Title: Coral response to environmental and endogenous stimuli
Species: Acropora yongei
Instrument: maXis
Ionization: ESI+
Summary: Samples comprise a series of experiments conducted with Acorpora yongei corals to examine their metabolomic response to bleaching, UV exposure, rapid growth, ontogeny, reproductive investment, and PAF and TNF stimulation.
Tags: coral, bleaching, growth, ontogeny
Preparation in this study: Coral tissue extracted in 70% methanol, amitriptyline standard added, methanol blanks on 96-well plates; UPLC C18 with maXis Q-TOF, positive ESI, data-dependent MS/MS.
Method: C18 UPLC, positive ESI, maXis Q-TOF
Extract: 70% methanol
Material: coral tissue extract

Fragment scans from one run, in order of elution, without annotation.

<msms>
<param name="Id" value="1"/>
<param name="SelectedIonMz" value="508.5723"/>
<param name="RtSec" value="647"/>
<mass>109.109 158.963 175.950 190.936 226.944 235.132 239.960 243.292 243.944 260.893 265.140 270.308 295.129 343.150 372.185 372.215 375.957 441.289 503.392 505.550 506.567 506.773</mass>
<intensity>0.900 0.817 0.583 0.583 0.666 0.933 0.467 0.767 0.550 0.350 0.666 0.800 0.683 0.450 0.483 0.416 0.800 0.683 0.616 0.800 0.700 1.000</intensity>
</msms>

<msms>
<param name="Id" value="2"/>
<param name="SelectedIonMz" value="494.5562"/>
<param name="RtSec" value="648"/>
<mass>123.043 132.987 158.964 191.103 193.081 197.979 200.952 207.087 216.915 226.953 242.293 270.316 294.939 357.154 362.940 367.206 381.304 382.196 406.176 429.235 491.672 492.542</mass>
<intensity>0.900 0.917 0.984 0.817 0.967 0.917 0.950 0.717 0.734 0.783 1.000 0.884 0.900 0.750 0.500 0.683 0.667 0.634 0.500 0.817 0.550 0.650</intensity>
</msms>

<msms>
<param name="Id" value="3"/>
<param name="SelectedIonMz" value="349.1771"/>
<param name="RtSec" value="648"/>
<mass>147.094 148.105 190.161 218.045 228.040 237.138 240.046 242.058 256.268 293.137 297.879 347.164 347.354 347.380</mass>
<intensity>0.413 0.573 0.560 0.533 1.000 0.253 0.360 0.573 0.653 0.467 0.427 0.573 0.640 0.547</intensity>
</msms>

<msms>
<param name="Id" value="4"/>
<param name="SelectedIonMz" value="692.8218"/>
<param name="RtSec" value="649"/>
<mass>158.967 200.954 216.922 218.918 226.953 226.987 227.950 243.950 270.978 294.943 298.924 336.920 354.909 362.920 404.918 405.907 414.253 420.885 421.928 472.906 598.862 605.490</mass>
<intensity>0.422 0.233 0.640 0.280 1.000 0.215 0.305 0.204 0.269 0.258 0.164 0.189 0.178 0.178 0.331 0.178 0.178 0.193 0.196 0.200 0.233 0.175</intensity>
</msms>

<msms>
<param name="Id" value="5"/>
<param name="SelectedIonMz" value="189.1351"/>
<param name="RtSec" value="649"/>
<mass>93.068 106.906 119.081 120.081 134.097 135.101 136.103 145.073 147.104 148.114 149.119 150.123 160.110 161.114 174.119</mass>
<intensity>0.096 0.058 0.067 0.067 1.000 0.116 0.066 0.058 0.103 0.055 0.340 0.170 0.072 0.058 0.082</intensity>
</msms>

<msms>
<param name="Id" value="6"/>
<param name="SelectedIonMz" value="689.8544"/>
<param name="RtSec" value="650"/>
<mass>158.963 201.955 226.951 227.952 292.190 336.944 352.891 352.984 362.929 381.303 404.911 469.945 472.891 487.927 488.878 489.875 540.901 556.846 573.056 573.928 677.882 686.568</mass>
<intensity>0.160 0.173 1.000 0.173 0.177 0.252 0.326 0.160 0.571 0.190 0.218 0.197 0.228 0.184 0.245 0.167 0.269 0.160 0.160 0.184 0.184 0.167</intensity>
</msms>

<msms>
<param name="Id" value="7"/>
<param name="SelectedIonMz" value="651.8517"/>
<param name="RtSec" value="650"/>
<mass>57.997 158.964 200.950 226.951 242.927 243.941 265.966 271.119 294.931 310.921 336.941 361.170 362.923 379.920 423.273 425.852 430.908 431.911 464.876 528.806 534.850 649.445</mass>
<intensity>0.161 0.452 0.181 1.000 0.319 0.448 0.216 0.181 0.248 0.242 0.197 0.165 0.261 0.200 0.181 0.181 0.303 0.206 0.165 0.210 0.174 0.332</intensity>
</msms>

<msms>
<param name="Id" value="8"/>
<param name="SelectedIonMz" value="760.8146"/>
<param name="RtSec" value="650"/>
<mass>136.108 158.963 200.949 216.930 218.919 226.952 227.967 265.956 265.979 336.923 343.067 353.934 362.925 363.921 420.885 422.871 430.918 431.898 447.884 485.898 530.885 696.575</mass>
<intensity>0.190 0.492 0.163 0.314 0.163 1.000 0.181 0.184 0.160 0.335 0.169 0.199 0.384 0.178 0.208 0.260 0.278 0.211 0.163 0.163 0.169 0.214</intensity>
</msms>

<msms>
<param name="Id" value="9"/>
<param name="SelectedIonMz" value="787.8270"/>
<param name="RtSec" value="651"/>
<mass>135.000 216.920 226.950 227.964 239.950 242.919 243.943 265.955 294.933 310.927 362.931 378.916 379.916 397.233 430.919 515.907 566.906 627.556 638.874 647.884 744.839 777.129</mass>
<intensity>0.175 0.191 1.000 0.166 0.147 0.205 0.150 0.172 0.252 0.252 0.352 0.152 0.235 0.147 0.216 0.249 0.202 0.144 0.155 0.152 0.166 0.175</intensity>
</msms>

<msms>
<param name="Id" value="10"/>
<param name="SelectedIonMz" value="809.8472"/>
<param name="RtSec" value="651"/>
<mass>150.127 158.962 197.978 216.917 226.949 228.952 265.960 268.940 289.147 299.133 333.962 336.928 362.922 401.935 404.907 419.343 430.919 469.923 472.904 540.885 566.908 608.871</mass>
<intensity>0.110 0.221 0.109 0.103 1.000 0.107 0.170 0.109 0.105 0.109 0.114 0.280 0.396 0.173 0.145 0.121 0.152 0.161 0.287 0.116 0.152 0.168</intensity>
</msms>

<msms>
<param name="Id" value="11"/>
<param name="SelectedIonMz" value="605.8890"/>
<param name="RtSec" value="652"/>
<mass>129.987 175.952 197.974 200.952 216.920 221.964 226.039 226.949 243.945 265.962 267.963 271.978 289.150 309.296 319.142 336.933 379.917 402.274 430.919 509.090 603.419 603.592</mass>
<intensity>0.228 0.156 0.217 1.000 0.177 0.130 0.159 0.560 0.130 0.529 0.123 0.143 0.128 0.194 0.123 0.128 0.130 0.128 0.151 0.143 0.192 0.135</intensity>
</msms>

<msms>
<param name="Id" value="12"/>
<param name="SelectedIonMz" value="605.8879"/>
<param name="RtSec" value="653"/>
<mass>129.987 150.127 158.965 159.966 200.954 221.982 226.952 238.950 265.959 266.962 268.935 294.935 311.927 336.924 337.027 339.256 353.283 362.947 391.282 447.135 447.884 509.836</mass>
<intensity>0.133 0.114 0.146 0.144 0.531 0.108 1.000 0.130 0.591 0.122 0.133 0.192 0.119 0.219 0.111 0.119 0.138 0.168 0.141 0.114 0.119 0.157</intensity>
</msms>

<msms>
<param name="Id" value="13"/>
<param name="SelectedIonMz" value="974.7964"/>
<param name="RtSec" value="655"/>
<mass>155.023 158.969 200.955 226.952 270.985 294.939 294.966 362.928 363.939 430.916 431.924 498.901 498.982 499.909 500.923 566.891 568.897 608.866 634.872 635.907 702.864 770.855</mass>
<intensity>0.147 0.139 0.260 0.703 0.147 0.206 0.174 0.472 0.255 0.992 0.177 0.703 0.182 0.156 0.177 1.000 0.193 0.204 0.491 0.147 0.407 0.204</intensity>
</msms>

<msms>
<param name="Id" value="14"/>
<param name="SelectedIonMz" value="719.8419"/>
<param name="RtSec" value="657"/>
<mass>158.962 169.894 216.923 226.952 227.954 242.930 243.941 265.963 309.984 336.918 341.154 362.922 379.914 403.053 405.145 430.905 447.901 458.851 472.890 556.875 608.888 631.566</mass>
<intensity>0.268 0.154 0.165 1.000 0.152 0.147 0.375 0.182 0.152 0.213 0.172 0.223 0.286 0.175 0.139 0.190 0.187 0.142 0.149 0.152 0.152 0.147</intensity>
</msms>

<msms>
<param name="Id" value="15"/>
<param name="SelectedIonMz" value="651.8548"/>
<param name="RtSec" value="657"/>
<mass>129.984 158.960 177.092 200.951 226.951 242.928 242.953 243.941 244.936 265.961 278.204 291.939 294.936 310.907 336.922 363.296 383.117 393.292 464.886 466.840 508.570 628.080</mass>
<intensity>0.174 0.277 0.171 0.209 1.000 0.492 0.159 0.330 0.243 0.259 0.171 0.162 0.243 0.178 0.181 0.165 0.162 0.199 0.174 0.196 0.174 0.174</intensity>
</msms>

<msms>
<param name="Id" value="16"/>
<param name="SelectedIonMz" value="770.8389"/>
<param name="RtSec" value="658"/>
<mass>135.009 158.962 226.951 227.877 227.951 283.151 294.943 352.909 354.904 362.688 362.924 362.992 363.929 387.170 427.982 430.912 431.915 460.903 498.896 566.899 651.882 703.863</mass>
<intensity>0.054 0.097 1.000 0.051 0.066 0.050 0.204 0.052 0.056 0.048 0.619 0.060 0.094 0.050 0.055 0.426 0.063 0.047 0.066 0.072 0.064 0.046</intensity>
</msms>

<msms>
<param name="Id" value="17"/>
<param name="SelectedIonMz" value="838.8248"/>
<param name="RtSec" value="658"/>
<mass>90.976 158.962 159.967 226.951 227.950 294.935 329.918 362.928 362.976 430.913 430.980 431.912 432.001 433.972 498.904 498.984 499.903 566.879 631.120 638.841 702.839 706.532</mass>
<intensity>0.069 0.077 0.065 0.758 0.096 0.192 0.076 1.000 0.067 0.895 0.070 0.102 0.078 0.067 0.401 0.069 0.173 0.375 0.069 0.083 0.109 0.072</intensity>
</msms>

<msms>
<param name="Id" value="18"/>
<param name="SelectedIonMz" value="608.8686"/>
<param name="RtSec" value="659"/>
<mass>125.131 135.001 158.964 174.958 197.970 200.951 226.950 243.947 245.109 245.132 249.165 265.958 266.989 267.970 268.939 311.928 336.921 369.208 423.199 447.892 584.773 606.492</mass>
<intensity>0.168 0.127 0.311 0.107 0.225 1.000 0.545 0.107 0.114 0.116 0.116 0.214 0.129 0.118 0.247 0.118 0.175 0.129 0.118 0.131 0.114 0.162</intensity>
</msms>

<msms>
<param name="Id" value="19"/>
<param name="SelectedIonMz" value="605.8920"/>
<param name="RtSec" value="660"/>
<mass>129.987 132.996 158.962 195.005 197.975 200.951 226.949 227.955 243.944 249.153 263.124 265.962 268.964 294.942 331.189 332.236 336.934 341.312 528.316 536.882 602.589 603.370</mass>
<intensity>0.165 0.192 0.137 0.189 0.146 1.000 0.841 0.159 0.171 0.256 0.152 0.430 0.146 0.146 0.180 0.162 0.378 0.143 0.162 0.213 0.177 0.174</intensity>
</msms>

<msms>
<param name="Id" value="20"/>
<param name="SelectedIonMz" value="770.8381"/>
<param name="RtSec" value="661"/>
<mass>158.964 226.951 227.956 294.937 362.927 363.925 430.915 574.492 634.875</mass>
<intensity>0.148 1.000 0.073 0.155 0.511 0.049 0.345 0.043 0.067</intensity>
</msms>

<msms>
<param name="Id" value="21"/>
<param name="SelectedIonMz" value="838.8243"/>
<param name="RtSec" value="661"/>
<mass>158.962 226.952 277.176 294.936 362.926 363.929 364.928 390.873 430.914 431.916 432.919 437.022 498.898 499.890 540.231 566.889 569.884 634.884 635.334 692.826 702.874 836.584</mass>
<intensity>0.198 0.672 0.051 0.370 0.743 0.052 0.053 0.055 1.000 0.064 0.050 0.056 0.266 0.054 0.058 0.273 0.053 0.163 0.051 0.053 0.080 0.057</intensity>
</msms>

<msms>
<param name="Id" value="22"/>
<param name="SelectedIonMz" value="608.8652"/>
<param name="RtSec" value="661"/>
<mass>158.967 162.947 200.952 201.964 203.057 226.952 243.941 265.960 268.961 270.275 270.992 273.145 294.942 330.219 336.930 349.177 385.267 388.853 404.917 443.306 473.023 603.371</mass>
<intensity>0.226 0.103 1.000 0.105 0.101 0.481 0.127 0.158 0.090 0.088 0.090 0.086 0.088 0.088 0.268 0.086 0.099 0.108 0.130 0.101 0.105 0.095</intensity>
</msms>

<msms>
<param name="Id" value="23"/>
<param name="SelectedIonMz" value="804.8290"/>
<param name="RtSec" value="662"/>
<mass>158.965 224.098 226.950 362.928 386.169 401.938 404.914 430.913 447.888 460.942 464.165 469.921 472.911 498.901 537.908 566.893 598.847 605.913 634.865 770.852 771.859 801.630</mass>
<intensity>0.170 0.089 1.000 0.456 0.109 0.165 0.134 0.260 0.112 0.093 0.088 0.105 0.134 0.211 0.135 0.124 0.141 0.140 0.100 0.112 0.099 0.103</intensity>
</msms>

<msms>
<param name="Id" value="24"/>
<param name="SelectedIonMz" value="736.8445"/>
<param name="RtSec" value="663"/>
<mass>158.962 226.950 295.948 336.925 362.925 377.025 379.910 381.300 397.221 401.937 430.907 431.912 462.882 464.868 498.901 530.851 538.298 566.883 601.202 702.869 715.293 734.516</mass>
<intensity>0.137 1.000 0.167 0.148 0.320 0.123 0.216 0.134 0.128 0.186 0.385 0.235 0.139 0.164 0.355 0.178 0.137 0.309 0.126 0.145 0.172 0.131</intensity>
</msms>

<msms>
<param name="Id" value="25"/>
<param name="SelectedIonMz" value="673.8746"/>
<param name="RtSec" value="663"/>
<mass>103.018 135.005 150.127 158.963 197.978 200.953 226.948 243.941 265.964 267.969 279.160 294.937 295.181 328.143 333.954 336.928 362.924 371.873 448.891 461.331 540.378 615.589</mass>
<intensity>0.185 0.154 0.161 0.231 0.401 1.000 0.716 0.170 0.568 0.188 0.194 0.188 0.151 0.191 0.259 0.657 0.161 0.179 0.164 0.179 0.170 0.173</intensity>
</msms>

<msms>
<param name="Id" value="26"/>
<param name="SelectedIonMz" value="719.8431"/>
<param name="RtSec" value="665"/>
<mass>123.041 158.964 197.075 216.923 218.921 226.950 242.924 243.942 311.938 336.929 355.237 362.925 364.943 378.909 381.307 417.157 420.892 446.890 515.883 634.900 717.369 717.491</mass>
<intensity>0.205 0.259 0.148 0.131 0.140 1.000 0.157 0.413 0.134 0.142 0.191 0.259 0.160 0.162 0.160 0.154 0.171 0.154 0.162 0.134 0.142 0.137</intensity>
</msms>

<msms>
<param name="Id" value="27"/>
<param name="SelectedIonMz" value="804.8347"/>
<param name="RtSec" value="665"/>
<mass>200.957 217.122 226.950 227.962 294.944 362.922 363.922 405.204 430.914 465.198 469.937 498.904 566.886 567.905 597.877 608.886 634.881 635.876 669.179 702.849 702.897 802.536</mass>
<intensity>0.122 0.170 1.000 0.105 0.201 0.465 0.110 0.107 0.205 0.107 0.128 0.560 0.302 0.213 0.136 0.134 0.181 0.170 0.166 0.110 0.146 0.134</intensity>
</msms>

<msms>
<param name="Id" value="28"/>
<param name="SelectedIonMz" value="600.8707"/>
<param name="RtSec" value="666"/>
<mass>158.964 159.968 176.113 200.955 226.951 227.952 228.950 235.186 265.965 294.936 326.896 327.987 362.925 365.905 379.917 393.907 430.912 443.929 500.918 530.449 566.893 597.556</mass>
<intensity>0.423 0.134 0.154 0.137 1.000 0.148 0.210 0.129 0.129 0.151 0.160 0.126 0.230 0.143 0.129 0.204 0.681 0.157 0.129 0.146 0.134 0.143</intensity>
</msms>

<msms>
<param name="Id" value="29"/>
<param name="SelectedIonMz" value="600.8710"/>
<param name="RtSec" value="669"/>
<mass>158.964 198.951 200.948 226.951 242.922 244.927 259.916 265.961 294.942 362.927 363.933 382.879 396.887 430.910 431.919 486.974 498.906 502.877 542.884 566.882 598.506 599.339</mass>
<intensity>0.161 0.121 0.121 1.000 0.115 0.110 0.121 0.117 0.123 0.302 0.101 0.104 0.106 0.341 0.216 0.123 0.117 0.112 0.141 0.126 0.123 0.101</intensity>
</msms>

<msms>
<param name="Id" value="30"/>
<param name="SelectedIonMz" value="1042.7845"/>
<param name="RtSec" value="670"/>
<mass>158.961 226.952 265.960 294.941 362.926 430.913 435.214 498.904 540.893 566.886 567.878 598.839 634.874 635.868 636.877 647.886 702.866 704.842 709.780 770.855 838.830 839.834</mass>
<intensity>0.215 0.688 0.184 0.271 0.343 0.732 0.150 0.467 0.159 0.383 0.162 0.196 0.614 0.162 0.184 0.156 1.000 0.162 0.143 0.483 0.312 0.184</intensity>
</msms>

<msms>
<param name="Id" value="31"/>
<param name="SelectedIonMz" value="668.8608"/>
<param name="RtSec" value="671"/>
<mass>158.965 200.951 226.950 243.937 259.922 294.943 312.004 326.889 362.926 369.891 370.964 378.913 399.206 404.909 430.914 465.209 494.566 498.898 566.897 615.846 634.867 665.458</mass>
<intensity>0.269 0.191 1.000 0.156 0.175 0.391 0.203 0.188 0.562 0.162 0.200 0.184 0.209 0.191 0.462 0.153 0.194 0.591 0.378 0.169 0.359 0.184</intensity>
</msms>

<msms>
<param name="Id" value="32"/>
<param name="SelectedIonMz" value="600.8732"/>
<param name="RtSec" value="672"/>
<mass>158.965 200.950 210.119 226.951 260.934 283.074 294.943 312.961 327.901 359.222 362.924 394.908 399.047 415.846 430.914 431.936 465.216 498.896 535.039 567.880 598.886 599.366</mass>
<intensity>0.185 0.205 0.077 1.000 0.091 0.087 0.199 0.127 0.085 0.077 0.344 0.098 0.079 0.087 0.295 0.102 0.104 0.168 0.077 0.081 0.110 0.081</intensity>
</msms>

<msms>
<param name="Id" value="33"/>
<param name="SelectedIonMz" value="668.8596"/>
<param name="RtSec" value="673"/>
<mass>158.963 226.949 228.950 270.981 295.933 311.150 311.930 328.899 362.925 396.177 396.843 401.949 425.215 425.859 430.915 431.932 457.320 465.146 472.893 498.896 566.894 635.873</mass>
<intensity>0.464 1.000 0.129 0.145 0.134 0.115 0.118 0.123 0.592 0.139 0.115 0.129 0.121 0.118 0.710 0.174 0.123 0.134 0.142 0.150 0.338 0.166</intensity>
</msms>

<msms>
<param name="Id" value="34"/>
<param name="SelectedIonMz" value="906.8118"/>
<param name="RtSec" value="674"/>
<mass>226.950 294.931 294.959 362.932 430.913 498.898 500.894 541.100 553.971 566.892 567.895 634.872 635.870 636.890 702.871 704.875 770.854 770.961 827.827 838.816 838.853 902.574</mass>
<intensity>1.000 0.120 0.129 0.201 0.337 0.560 0.120 0.127 0.123 0.311 0.243 0.906 0.129 0.179 0.495 0.144 0.521 0.125 0.131 0.136 0.223 0.123</intensity>
</msms>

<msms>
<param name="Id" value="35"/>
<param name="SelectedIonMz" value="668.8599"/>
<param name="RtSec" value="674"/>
<mass>150.129 158.963 226.950 227.956 243.947 265.963 331.101 336.935 362.923 367.896 394.891 395.113 416.958 427.204 430.911 462.879 468.888 498.899 499.917 527.881 583.892 634.870</mass>
<intensity>0.131 0.208 1.000 0.159 0.119 0.127 0.156 0.124 0.434 0.114 0.119 0.166 0.159 0.117 0.685 0.161 0.129 0.221 0.119 0.114 0.129 0.223</intensity>
</msms>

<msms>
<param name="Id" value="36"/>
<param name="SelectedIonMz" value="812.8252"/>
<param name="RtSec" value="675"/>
<mass>157.089 226.953 265.960 336.927 362.925 393.283 404.902 430.913 447.899 469.924 472.901 540.886 544.930 566.893 605.897 608.862 611.974 672.855 744.855 770.867 787.817 789.891</mass>
<intensity>0.163 1.000 0.139 0.323 0.256 0.245 0.176 0.325 0.176 0.301 0.272 0.155 0.136 0.173 0.211 0.147 0.149 0.160 0.139 0.157 0.133 0.149</intensity>
</msms>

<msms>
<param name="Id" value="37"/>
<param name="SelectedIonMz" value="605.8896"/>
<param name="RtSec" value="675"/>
<mass>90.981 129.990 158.964 169.121 197.973 200.950 203.210 226.952 235.165 252.168 265.960 265.995 310.917 335.983 352.894 362.916 375.072 379.905 391.265 406.893 583.537 603.394</mass>
<intensity>0.146 0.470 0.464 0.137 0.301 1.000 0.131 0.613 0.143 0.176 0.693 0.205 0.182 0.235 0.167 0.182 0.134 0.155 0.134 0.137 0.146 0.253</intensity>
</msms>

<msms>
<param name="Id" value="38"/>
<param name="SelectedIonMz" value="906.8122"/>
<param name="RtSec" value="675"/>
<mass>129.989 158.967 218.920 221.177 226.952 294.929 362.927 363.983 385.141 430.915 432.910 433.926 498.901 566.888 567.895 568.898 569.884 634.881 702.853 770.878 812.855 838.845</mass>
<intensity>0.091 0.165 0.113 0.098 0.427 0.197 0.642 0.088 0.083 1.000 0.143 0.084 0.675 0.569 0.118 0.115 0.111 0.123 0.183 0.187 0.104 0.109</intensity>
</msms>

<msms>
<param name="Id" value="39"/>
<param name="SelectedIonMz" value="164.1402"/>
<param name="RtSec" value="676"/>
<mass>92.059 93.060 93.080 95.070 106.068 115.056 120.083 121.091 122.089 130.061 134.038 134.095 135.105 136.106 137.003 147.097 148.076 148.111 149.121 150.122 164.143</mass>
<intensity>0.138 0.082 0.080 0.092 0.047 0.076 0.263 0.131 0.159 0.054 0.084 0.868 1.000 0.090 0.049 0.095 0.073 0.221 0.329 0.160 0.386</intensity>
</msms>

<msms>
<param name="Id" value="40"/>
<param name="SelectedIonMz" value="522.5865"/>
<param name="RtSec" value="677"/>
<mass>113.016 158.963 200.951 226.943 233.043 252.890 252.975 265.126 271.322 298.917 310.162 316.195 340.169 390.200 413.051 447.409 465.267 517.029 517.866 520.324 520.586 520.619</mass>
<intensity>0.639 0.351 0.511 0.351 0.490 0.532 0.606 0.575 0.490 0.553 0.606 0.628 0.521 0.457 0.447 0.447 0.532 0.724 0.277 0.298 1.000 0.309</intensity>
</msms>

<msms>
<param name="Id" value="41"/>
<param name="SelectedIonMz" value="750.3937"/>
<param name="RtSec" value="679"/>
<mass>158.964 204.181 226.951 265.957 336.936 343.027 362.923 376.937 378.342 381.001 393.289 402.925 464.208 490.864 615.836 686.434 709.381 710.385 711.382 712.380 712.460 713.432</mass>
<intensity>0.091 0.066 0.122 0.054 0.083 0.057 0.065 0.051 0.060 0.052 0.049 0.050 0.069 0.055 0.054 0.049 1.000 0.274 0.591 0.180 0.081 0.060</intensity>
</msms>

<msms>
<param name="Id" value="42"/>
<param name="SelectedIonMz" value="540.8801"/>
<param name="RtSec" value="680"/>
<mass>107.968 129.989 135.003 152.111 158.962 200.951 201.948 202.961 221.965 226.952 235.969 265.963 301.148 355.187 362.929 367.164 369.184 377.196 423.184 445.013 474.444 538.591</mass>
<intensity>0.150 0.136 0.134 0.114 0.390 1.000 0.123 0.139 0.125 0.259 0.125 0.161 0.128 0.136 0.136 0.144 0.163 0.123 0.158 0.120 0.147 0.142</intensity>
</msms>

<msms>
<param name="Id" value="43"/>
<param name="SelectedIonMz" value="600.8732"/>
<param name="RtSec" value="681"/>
<mass>106.953 158.963 200.947 216.921 226.950 243.944 258.919 264.939 294.937 315.036 336.926 349.226 362.923 383.188 430.914 462.833 465.225 498.910 540.370 554.469 565.323 566.891</mass>
<intensity>0.125 0.680 0.159 0.147 1.000 0.167 0.122 0.193 0.295 0.164 0.235 0.170 0.524 0.133 0.295 0.159 0.213 0.127 0.125 0.127 0.130 0.130</intensity>
</msms>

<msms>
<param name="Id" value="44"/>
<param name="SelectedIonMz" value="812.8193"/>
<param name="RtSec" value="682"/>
<mass>150.128 151.150 158.964 197.970 200.956 226.946 227.955 236.985 265.962 268.961 336.930 401.937 430.930 447.904 462.876 469.950 472.904 474.899 499.910 540.881 566.901 702.863</mass>
<intensity>0.328 0.201 0.257 0.198 0.399 1.000 0.221 0.201 0.331 0.172 0.490 0.383 0.188 0.308 0.175 0.182 0.286 0.188 0.179 0.179 0.185 0.169</intensity>
</msms>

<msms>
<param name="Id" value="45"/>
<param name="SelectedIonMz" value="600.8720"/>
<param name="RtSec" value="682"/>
<mass>158.964 226.951 227.951 260.924 308.989 326.980 328.973 336.933 362.871 362.929 362.997 378.906 379.922 394.315 394.885 395.886 398.063 430.913 431.899 465.229 498.901 529.855</mass>
<intensity>0.342 1.000 0.116 0.101 0.125 0.138 0.114 0.140 0.127 0.283 0.107 0.121 0.112 0.101 0.125 0.114 0.127 0.164 0.134 0.110 0.110 0.110</intensity>
</msms>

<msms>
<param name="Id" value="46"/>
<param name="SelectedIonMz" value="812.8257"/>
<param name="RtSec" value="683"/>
<mass>150.129 158.966 174.935 200.953 226.952 265.976 270.971 294.942 336.926 401.934 404.918 406.956 430.917 447.900 469.925 472.896 537.916 540.894 605.907 608.877 676.869 698.973</mass>
<intensity>0.333 0.259 0.241 0.218 1.000 0.265 0.214 0.262 0.248 0.282 0.357 0.221 0.320 0.238 0.259 0.292 0.224 0.531 0.275 0.204 0.231 0.204</intensity>
</msms>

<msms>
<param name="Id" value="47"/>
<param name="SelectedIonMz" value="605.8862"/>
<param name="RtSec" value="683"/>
<mass>129.990 158.961 200.954 216.918 226.951 230.925 265.957 266.067 298.924 310.927 313.124 336.924 352.902 354.823 362.932 366.905 434.890 434.928 499.327 578.176 603.342 603.421</mass>
<intensity>0.528 0.281 1.000 0.176 0.666 0.144 0.414 0.208 0.199 0.132 0.176 0.284 0.141 0.129 0.150 0.173 0.158 0.152 0.164 0.138 0.129 0.123</intensity>
</msms>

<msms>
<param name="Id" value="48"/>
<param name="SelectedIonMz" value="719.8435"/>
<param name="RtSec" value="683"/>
<mass>158.964 200.959 226.952 227.949 242.922 244.933 265.963 294.948 308.902 326.900 336.933 362.935 385.239 393.284 401.919 404.917 430.921 469.912 490.865 498.891 537.907 600.866</mass>
<intensity>0.181 0.191 1.000 0.147 0.262 0.152 0.278 0.249 0.154 0.141 0.160 0.288 0.147 0.128 0.181 0.191 0.186 0.167 0.131 0.141 0.134 0.134</intensity>
</msms>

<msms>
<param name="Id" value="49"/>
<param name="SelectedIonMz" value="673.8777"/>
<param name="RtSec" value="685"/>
<mass>129.988 158.967 200.952 226.950 227.952 228.960 265.961 266.964 294.940 310.923 336.931 362.932 364.929 385.251 401.936 404.916 430.907 446.902 447.893 511.961 513.501 671.629</mass>
<intensity>0.315 0.222 0.988 1.000 0.138 0.241 0.362 0.126 0.204 0.128 0.298 0.313 0.145 0.123 0.128 0.140 0.170 0.143 0.160 0.130 0.128 0.126</intensity>
</msms>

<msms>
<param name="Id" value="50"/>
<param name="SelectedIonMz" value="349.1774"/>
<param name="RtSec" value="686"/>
<mass>153.962 160.033 217.046 230.063 240.055 282.077 347.167 347.231</mass>
<intensity>0.461 0.637 0.373 1.000 0.402 0.294 0.637 0.510</intensity>
</msms>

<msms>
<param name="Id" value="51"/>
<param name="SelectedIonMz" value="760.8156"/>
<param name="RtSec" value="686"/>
<mass>136.110 158.963 200.953 216.931 218.915 226.951 227.957 243.947 336.923 352.894 364.214 410.861 420.967 421.861 479.223 499.891 522.589 540.885 566.894 609.909 686.808 706.871</mass>
<intensity>0.196 0.451 0.519 0.233 0.206 1.000 0.166 0.304 0.160 0.239 0.196 0.163 0.184 0.190 0.187 0.181 0.184 0.206 0.166 0.163 0.187 0.166</intensity>
</msms>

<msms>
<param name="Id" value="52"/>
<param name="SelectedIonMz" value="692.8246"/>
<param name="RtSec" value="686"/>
<mass>158.962 200.949 216.924 217.917 218.925 219.920 226.952 226.985 227.951 243.934 336.922 352.892 353.129 354.889 362.926 384.906 410.123 434.889 472.897 540.924 640.852 690.495</mass>
<intensity>0.206 0.439 0.329 0.184 0.258 0.158 1.000 0.235 0.184 0.184 0.226 0.355 0.200 0.187 0.300 0.168 0.174 0.300 0.210 0.197 0.210 0.181</intensity>
</msms>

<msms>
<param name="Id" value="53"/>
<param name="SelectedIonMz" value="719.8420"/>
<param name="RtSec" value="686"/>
<mass>90.974 129.986 158.961 175.034 200.959 226.950 242.927 243.941 243.993 244.933 295.948 311.933 314.149 328.903 333.998 336.930 366.896 379.927 405.911 447.915 537.894 559.893</mass>
<intensity>0.201 0.217 0.336 0.186 0.167 1.000 0.230 0.308 0.302 0.173 0.167 0.170 0.204 0.173 0.164 0.299 0.170 0.280 0.173 0.164 0.176 0.195</intensity>
</msms>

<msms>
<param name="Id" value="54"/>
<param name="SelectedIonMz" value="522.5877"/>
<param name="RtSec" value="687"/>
<mass>150.127 163.066 200.943 213.008 226.954 230.933 235.132 242.285 270.313 322.900 336.933 367.209 385.176 395.311 407.251 458.412 497.278 519.035 519.929 520.264 520.296 522.595</mass>
<intensity>0.020 0.014 0.023 0.016 0.016 0.013 0.016 0.020 0.012 0.017 0.012 0.014 0.012 0.015 0.015 0.018 0.014 0.017 0.015 0.016 0.015 1.000</intensity>
</msms>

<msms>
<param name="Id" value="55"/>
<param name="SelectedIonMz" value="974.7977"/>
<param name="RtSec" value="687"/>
<mass>226.951 227.951 362.929 364.933 430.915 431.917 469.919 498.901 499.918 500.897 514.868 540.888 566.894 608.892 634.880 635.877 702.655 702.863 828.819 838.848 907.370 914.807</mass>
<intensity>0.947 0.147 0.488 0.152 1.000 0.131 0.134 0.462 0.144 0.129 0.134 0.131 0.729 0.129 0.638 0.189 0.123 0.210 0.126 0.131 0.123 0.155</intensity>
</msms>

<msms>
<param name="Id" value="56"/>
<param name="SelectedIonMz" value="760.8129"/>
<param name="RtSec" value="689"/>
<mass>135.003 158.961 159.969 200.957 216.925 226.952 242.926 275.235 286.040 311.935 333.944 352.897 354.988 363.928 378.884 404.926 420.885 432.980 496.925 498.897 529.467 758.630</mass>
<intensity>0.149 0.149 0.124 0.321 0.396 1.000 0.137 0.124 0.127 0.137 0.289 0.408 0.127 0.132 0.132 0.144 0.152 0.147 0.142 0.154 0.159 0.184</intensity>
</msms>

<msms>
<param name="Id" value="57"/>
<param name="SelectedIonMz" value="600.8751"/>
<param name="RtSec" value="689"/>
<mass>158.964 202.043 209.071 216.927 226.953 294.935 320.873 352.836 362.927 362.974 370.973 397.151 430.916 432.914 467.358 491.863 498.900 499.891 554.006 563.357 566.882 598.898</mass>
<intensity>0.309 0.110 0.125 0.148 1.000 0.250 0.130 0.112 0.477 0.133 0.145 0.151 0.610 0.117 0.138 0.133 0.143 0.117 0.135 0.115 0.117 0.112</intensity>
</msms>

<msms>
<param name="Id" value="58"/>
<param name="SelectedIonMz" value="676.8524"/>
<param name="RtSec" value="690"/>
<mass>158.959 174.940 200.955 226.952 265.961 268.943 336.930 362.921 363.927 401.941 404.914 405.924 409.009 453.157 469.918 472.911 490.367 540.878 540.919 566.901 582.872 638.031</mass>
<intensity>0.160 0.181 0.186 0.553 1.000 0.152 0.573 0.396 0.169 0.272 0.261 0.258 0.158 0.146 0.241 0.330 0.146 0.158 0.146 0.209 0.158 0.146</intensity>
</msms>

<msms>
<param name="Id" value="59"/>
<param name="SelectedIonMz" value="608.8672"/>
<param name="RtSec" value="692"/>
<mass>158.966 200.954 201.952 226.952 227.946 228.957 265.963 266.981 268.946 268.972 271.913 333.965 336.925 363.926 408.907 430.915 447.900 472.897 511.928 514.985 576.416 577.357</mass>
<intensity>0.195 0.492 0.150 0.639 0.202 0.166 0.720 0.150 0.143 0.147 0.166 0.222 1.000 0.205 0.179 0.147 0.166 0.202 0.156 0.189 0.150 0.147</intensity>
</msms>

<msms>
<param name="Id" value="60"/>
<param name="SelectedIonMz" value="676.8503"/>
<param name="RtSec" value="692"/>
<mass>158.964 174.937 200.955 216.924 226.949 265.964 295.945 301.137 336.929 394.297 401.934 404.918 405.943 406.927 430.912 472.901 474.942 514.885 540.885 579.919 650.969 651.903</mass>
<intensity>0.485 0.209 0.397 0.175 0.966 0.384 0.175 0.172 1.000 0.199 0.276 0.710 0.175 0.175 0.283 0.354 0.172 0.185 0.178 0.199 0.276 0.229</intensity>
</msms>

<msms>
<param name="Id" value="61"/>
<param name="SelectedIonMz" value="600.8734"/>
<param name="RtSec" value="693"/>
<mass>158.965 226.950 252.131 260.880 265.960 277.222 295.945 297.972 326.915 328.887 337.057 362.931 364.937 430.918 431.015 495.887 498.896 502.887 515.908 544.551 566.888 570.869</mass>
<intensity>0.433 1.000 0.080 0.090 0.125 0.088 0.091 0.102 0.107 0.088 0.096 0.151 0.086 0.306 0.107 0.093 0.320 0.081 0.107 0.083 0.125 0.091</intensity>
</msms>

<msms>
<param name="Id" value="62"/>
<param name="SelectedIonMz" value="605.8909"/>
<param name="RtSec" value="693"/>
<mass>129.989 158.963 197.979 200.952 226.952 265.963 268.942 284.309 292.916 294.942 301.210 336.925 352.189 366.894 368.080 379.915 417.009 417.236 473.188 602.463 603.418 603.470</mass>
<intensity>0.385 0.157 0.202 0.838 1.000 0.856 0.113 0.165 0.126 0.188 0.131 0.131 0.170 0.157 0.165 0.115 0.131 0.123 0.181 0.136 0.120 0.120</intensity>
</msms>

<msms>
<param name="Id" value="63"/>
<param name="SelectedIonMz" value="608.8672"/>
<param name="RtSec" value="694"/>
<mass>129.988 200.952 200.988 201.950 216.927 226.950 228.964 243.932 265.958 268.944 270.984 301.100 323.145 333.941 336.929 362.930 397.218 404.920 431.904 472.912 477.279 540.885</mass>
<intensity>0.141 1.000 0.182 0.252 0.144 0.553 0.124 0.129 0.303 0.189 0.230 0.134 0.146 0.136 0.419 0.232 0.124 0.220 0.141 0.164 0.139 0.124</intensity>
</msms>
